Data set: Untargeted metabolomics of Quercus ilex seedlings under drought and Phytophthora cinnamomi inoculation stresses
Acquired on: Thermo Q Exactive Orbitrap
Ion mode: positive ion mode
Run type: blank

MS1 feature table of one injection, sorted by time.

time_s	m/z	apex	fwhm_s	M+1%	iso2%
690	578.6587	7.2e5	3	52	-
690	374.3387	5.8e5	1	-	-
690	335.2550	3.7e5	4	-	-
690	91.9798	3.3e5	7	-	-
690	569.4322	3.0e5	4	-	-
690	161.0561	2.4e5	3	-	-
690	603.5425	1.7e6	2	42	-
690	536.1644	8.5e5	2	-	-
690	352.3567	5.7e5	2	-	-
690	249.1832	3.3e5	4	-	-
691	541.1196	3.9e5	1	-	-
691	242.8725	2.9e5	4	-	-
691	323.2551	2.5e5	3	-	-
691	76.0472	4.7e5	89	-	-
691	223.0936	4.6e5	71	-	-
691	349.1826	3.9e5	13	-	-
691	201.1221	3.5e5	3	-	-
692	485.3018	7.2e5	2	-	-
692	139.0633	3.6e5	9	-	-
692	257.1355	3.5e5	3	-	-
692	193.0082	3.4e5	9	-	-
692	202.9457	2.9e5	2	-	-
692	225.9994	2.9e5	5	-	-
692	447.3449	1.8e6	3	36	-
692	506.4195	4.2e5	2	-	-
692	72.0806	3.3e5	5	-	-
692	281.1721	3.0e5	8	-	-
692	223.1301	3.5e5	6	-	-
693	242.9249	3.5e5	7	-	-
693	155.0007	3.2e5	2	-	-
693	267.1199	3.2e5	11	-	-
693	483.3435	4.3e5	5	-	-
693	487.3595	3.5e5	8	-	-
694	227.0885	4.3e5	25	-	-
694	210.0065	3.8e5	9	-	-
694	237.0738	3.6e5	6	-	-
694	121.0526	3.1e5	11	-	-
694	220.8906	3.1e5	4	-	-
694	489.2633	2.9e5	3	-	-
694	297.2398	3.2e5	5	-	-
694	215.9477	3.2e5	15	-	-
694	243.1198	3.0e5	3	-	-
694	153.9481	2.8e5	2	-	-
694	362.3386	1.3e6	2	-	-
694	340.3569	6.6e5	2	-	-
694	159.9688	4.8e5	4	-	-
694	131.9501	3.9e5	12	-	-
694	502.8390	3.6e5	3	-	-
694	521.3805	7.2e5	2	-	-
694	128.1431	3.6e5	3	-	-
695	124.9722	4.1e5	3	-	-
695	591.2706	3.3e5	5	-	-
695	334.9143	3.1e5	6	-	-
695	497.3956	2.9e5	3	-	-
695	179.0674	2.8e5	2	-	-
695	305.2448	2.7e5	5	-	-
695	441.3329	2.2e6	2	32	-
695	139.9876	2.9e5	5	-	-
695	130.0554	2.6e5	4	-	-
696	201.0995	7.8e5	7	-	-
696	123.0994	3.6e5	10	-	-
696	120.1016	3.2e5	3	-	-
696	184.9293	3.1e5	7	-	-
696	252.9167	2.9e5	2	-	-
696	301.1229	2.8e5	4	-	-
696	131.1065	3.5e5	3	-	-
696	251.1250	3.5e5	14	-	-
696	104.1067	3.1e5	6	-	-
696	139.0543	3.8e5	12	-	-
696	335.2551	3.4e5	4	-	-
696	150.0264	3.3e5	3	-	-
696	167.0677	2.9e5	3	-	-
696	324.2166	2.9e5	1	-	-
696	278.8928	2.6e5	3	-	-
697	156.0263	3.4e5	5	-	-
697	341.2659	3.3e5	2	-	-
697	116.9904	1.0e6	3	-	-
697	230.8894	4.0e5	6	-	-
697	269.2084	3.5e5	7	-	-
697	237.0739	3.1e5	2	-	-
697	223.1664	2.8e5	5	-	-
698	72.0806	3.0e5	3	-	-
698	159.9688	4.2e5	6	-	-
699	120.0195	3.9e5	4	-	-
699	193.1309	3.6e5	9	-	-
699	292.9243	2.5e5	3	-	-
699	554.4615	3.5e5	27	-	-
699	158.9973	3.5e5	3	-	-
699	379.2296	3.1e5	2	-	-
699	249.1834	2.9e5	3	-	-
699	206.0107	2.8e5	3	-	-
699	149.0069	1.6e6	29	-	-
699	690.8283	3.7e5	3	-	-
699	220.8907	3.3e5	7	-	-
699	570.8263	2.7e5	2	-	-
700	159.0156	1.1e6	13	-	-
700	133.0301	5.8e5	28	-	-
700	91.9798	3.8e5	4	-	-
700	253.1770	3.6e5	53	-	-
700	489.2636	3.2e5	6	-	-
